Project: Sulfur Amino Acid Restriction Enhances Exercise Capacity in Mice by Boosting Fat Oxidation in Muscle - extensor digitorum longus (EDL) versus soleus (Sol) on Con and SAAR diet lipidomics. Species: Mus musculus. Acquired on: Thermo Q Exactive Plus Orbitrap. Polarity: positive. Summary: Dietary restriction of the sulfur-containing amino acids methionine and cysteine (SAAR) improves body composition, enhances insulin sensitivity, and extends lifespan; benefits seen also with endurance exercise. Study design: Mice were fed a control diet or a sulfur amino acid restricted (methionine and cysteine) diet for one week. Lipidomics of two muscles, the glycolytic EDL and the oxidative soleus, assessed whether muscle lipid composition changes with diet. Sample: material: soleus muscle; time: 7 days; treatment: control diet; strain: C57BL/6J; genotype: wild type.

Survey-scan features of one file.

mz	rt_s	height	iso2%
387.252	1118	4.7e5	-
409.382	1118	4.0e5	-
886.778	1118	3.8e5	-
273.257	1118	3.8e5	-
521.362	1118	3.6e5	-
313.288	1118	3.5e5	-
839.693	1119	1.8e6	-
455.315	1119	1.2e6	-
777.615	1119	9.2e5	-
373.236	1119	8.6e5	-
327.304	1119	6.7e5	-
763.603	1119	6.7e5	-
940.738	1119	6.4e5	-
575.409	1119	5.8e5	-
819.643	1119	4.9e5	-
481.330	1119	4.6e5	-
925.783	1119	4.3e5	-
495.346	1119	4.1e5	-
563.409	1119	4.0e5	-
427.283	1119	3.5e5	-
642.481	1120	2.1e6	-
834.718	1120	1.6e6	-
811.911	1120	8.8e5	-
842.665	1120	6.2e5	-
843.666	1120	5.7e5	-
611.456	1122	1.5e6	-
827.693	1122	9.4e5	-
706.742	1122	6.3e5	-
766.775	1122	5.1e5	-
465.393	1122	4.8e5	-
884.768	1123	1.4e6	-
904.795	1123	1.2e6	-
850.775	1123	1.1e6	-
467.409	1123	9.0e5	-
805.701	1123	7.6e5	-
547.471	1123	6.9e5	-
637.668	1123	4.2e5	-
878.742	1123	3.9e5	-
944.970	1123	3.4e5	-
726.659	1125	1.6e6	-
769.631	1125	1.3e6	-
944.754	1125	1.2e6	-
930.811	1125	1.0e6	-
902.721	1125	6.3e5	-
837.735	1125	4.5e5	-
860.733	1126	1.3e6	-
650.680	1126	1.0e6	-
550.591	1126	6.8e5	-
800.668	1126	6.3e5	-
633.653	1126	6.2e5	-
718.644	1126	4.2e5	-
800.759	1126	3.5e5	-
691.014	1126	3.5e5	-
896.769	1127	7.6e5	-
491.409	1127	7.4e5	-
665.596	1127	6.7e5	-
760.692	1127	6.2e5	-
845.661	1127	5.4e5	-
795.645	1129	2.5e6	14
910.784	1129	1.6e6	-
720.758	1129	8.0e5	-
484.268	1129	6.8e5	-
776.713	1129	6.3e5	-
833.741	1129	6.0e5	-
791.402	1129	5.7e5	-
880.702	1129	3.9e5	-
773.666	1129	3.7e5	-
964.795	1129	3.7e5	-
853.709	1130	1.6e6	-
556.508	1130	9.8e5	-
922.784	1130	8.4e5	-
573.487	1130	7.9e5	-
986.872	1130	6.2e5	-
906.717	1130	4.8e5	-
882.753	1130	4.6e5	-
789.982	1130	4.5e5	-
832.719	1130	4.3e5	-
626.607	1130	4.3e5	-
988.853	1130	3.4e5	-
567.513	1132	1.1e6	-
539.482	1132	5.9e5	-
592.508	1132	4.5e5	-
651.684	1132	4.3e5	-
584.540	1132	4.2e5	-
626.586	1132	3.7e5	-
890.722	1133	3.4e6	-
783.672	1133	1.7e6	-
871.677	1133	5.4e5	-
570.545	1133	4.9e5	-
755.743	1133	3.7e5	-
931.777	1133	3.6e5	-
519.440	1134	1.9e6	-
936.800	1134	1.5e6	-
553.497	1134	1.5e6	-
929.714	1134	1.4e6	-
584.560	1134	1.1e6	-
962.873	1134	6.8e5	-
570.523	1134	5.8e5	-
946.741	1134	5.2e5	-
939.819	1134	4.6e5	-
